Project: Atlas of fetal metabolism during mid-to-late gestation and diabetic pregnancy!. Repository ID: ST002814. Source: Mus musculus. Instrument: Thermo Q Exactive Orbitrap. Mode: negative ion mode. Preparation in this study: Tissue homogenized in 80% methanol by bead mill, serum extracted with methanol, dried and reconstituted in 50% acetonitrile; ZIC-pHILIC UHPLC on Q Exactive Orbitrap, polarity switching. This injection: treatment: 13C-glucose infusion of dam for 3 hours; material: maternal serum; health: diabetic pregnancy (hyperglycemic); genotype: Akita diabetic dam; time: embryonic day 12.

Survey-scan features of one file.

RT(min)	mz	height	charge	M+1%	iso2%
20.67	190.890	1.4e4	-	-	-
20.67	348.839	1.2e4	-	-	-
20.73	408.806	2.7e4	-	-	-
20.73	365.965	1.6e4	-	-	-
20.73	387.947	1.5e4	-	-	-
20.73	343.957	1.4e4	-	-	-
20.73	271.891	1.2e4	-	-	-
20.73	270.848	1.2e4	-	-	-
20.73	212.923	1.1e4	-	-	-
20.78	210.925	1.0e5	-	-	-
20.78	266.010	5.1e4	-	-	-
20.78	386.825	3.6e4	-	-	-
20.78	222.020	2.6e4	-	-	-
20.78	192.914	2.2e4	-	-	-
20.78	508.762	2.1e4	-	-	-
20.84	188.902	1.3e4	-	-	-
20.84	120.011	1.2e4	-	-	-
20.84	368.814	1.1e4	-	-	-
20.84	210.937	1.1e4	-	-	-
20.90	270.892	1.2e5	-	-	-
20.90	250.918	3.8e4	-	-	-
20.90	287.991	2.0e4	-	-	-
20.90	150.945	1.5e4	-	-	-
20.90	232.892	1.2e4	-	-	-
20.90	236.909	1.2e4	-	-	-
20.90	498.796	1.2e4	-	-	-
20.96	330.858	6.5e4	-	-	-
20.96	352.840	3.6e4	-	-	-
20.96	292.874	3.0e4	-	-	-
20.96	174.916	2.7e4	-	-	-
20.96	492.788	2.3e4	-	-	-
20.96	358.845	2.0e4	-	-	-
20.96	552.755	1.9e4	-	-	-
20.96	270.904	1.7e4	-	-	-
20.96	371.973	1.2e4	-	-	-
21.02	327.984	2.8e4	-	-	-
21.02	310.884	2.7e4	-	-	-
21.02	184.895	2.5e4	-	-	-
21.02	240.889	2.0e4	-	-	-
21.02	349.991	1.6e4	-	-	-
